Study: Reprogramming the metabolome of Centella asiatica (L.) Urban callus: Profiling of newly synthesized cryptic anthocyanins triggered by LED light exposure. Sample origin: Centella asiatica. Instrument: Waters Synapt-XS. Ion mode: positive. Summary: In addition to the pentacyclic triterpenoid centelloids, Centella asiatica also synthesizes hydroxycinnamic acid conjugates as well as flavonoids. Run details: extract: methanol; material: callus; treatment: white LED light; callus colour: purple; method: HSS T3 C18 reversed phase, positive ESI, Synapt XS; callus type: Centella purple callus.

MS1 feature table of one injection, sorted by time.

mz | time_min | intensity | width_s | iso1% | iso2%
710.545 | 14.93 | 2.9e2 | 8 | - | -
297.265 | 14.93 | 2.5e2 | 2 | - | -
170.113 | 14.93 | 3.1e2 | 9 | - | -
242.305 | 14.93 | 2.9e2 | 12 | - | -
319.254 | 14.94 | 2.1e2 | 6 | - | -
187.147 | 14.95 | 3.2e2 | 2 | - | -
518.366 | 14.95 | 5.3e2 | 4 | - | -
207.142 | 14.95 | 2.0e2 | 3 | - | -
316.313 | 14.95 | 2.0e2 | 2 | - | -
170.111 | 14.96 | 2.6e2 | 4 | - | -
711.542 | 14.96 | 2.1e2 | 3 | - | -
518.376 | 14.97 | 5.7e2 | 2 | - | -
280.119 | 14.97 | 2.1e2 | 2 | - | -
242.308 | 14.97 | 3.5e2 | 2 | - | -
281.273 | 14.99 | 3.2e2 | 12 | - | -
687.568 | 14.99 | 2.2e2 | 4 | - | -
283.293 | 14.99 | 2.0e2 | 2 | - | -
280.123 | 15.00 | 3.9e2 | 4 | - | -
687.557 | 15.00 | 2.1e2 | 4 | - | -
733.566 | 15.00 | 3.1e2 | 3 | - | -
711.579 | 15.00 | 2.7e2 | 1 | 33 | -
704.584 | 15.00 | 2.3e2 | 6 | - | -
363.253 | 15.01 | 2.4e2 | 2 | - | -
704.600 | 15.01 | 2.2e2 | 3 | - | -
363.264 | 15.01 | 2.4e2 | 2 | - | -
225.160 | 15.01 | 2.3e2 | 3 | - | -
339.221 | 15.01 | 2.0e2 | 2 | - | -
277.208 | 15.02 | 4.7e2 | 2 | - | -
269.236 | 15.03 | 2.1e2 | 3 | - | -
269.231 | 15.03 | 2.3e2 | 2 | - | -
544.385 | 15.03 | 2.2e2 | 3 | - | -
523.399 | 15.03 | 2.9e2 | 2 | - | -
199.199 | 15.04 | 2.2e2 | 5 | - | -
281.272 | 15.04 | 2.9e2 | 8 | - | -
230.159 | 15.04 | 2.5e2 | 2 | - | -
262.167 | 15.04 | 2.4e2 | 2 | - | -
297.271 | 15.05 | 2.6e2 | 1 | - | -
217.123 | 15.05 | 2.5e2 | 3 | - | -
710.534 | 15.05 | 2.5e2 | 3 | - | -
687.569 | 15.05 | 2.3e2 | 2 | - | -
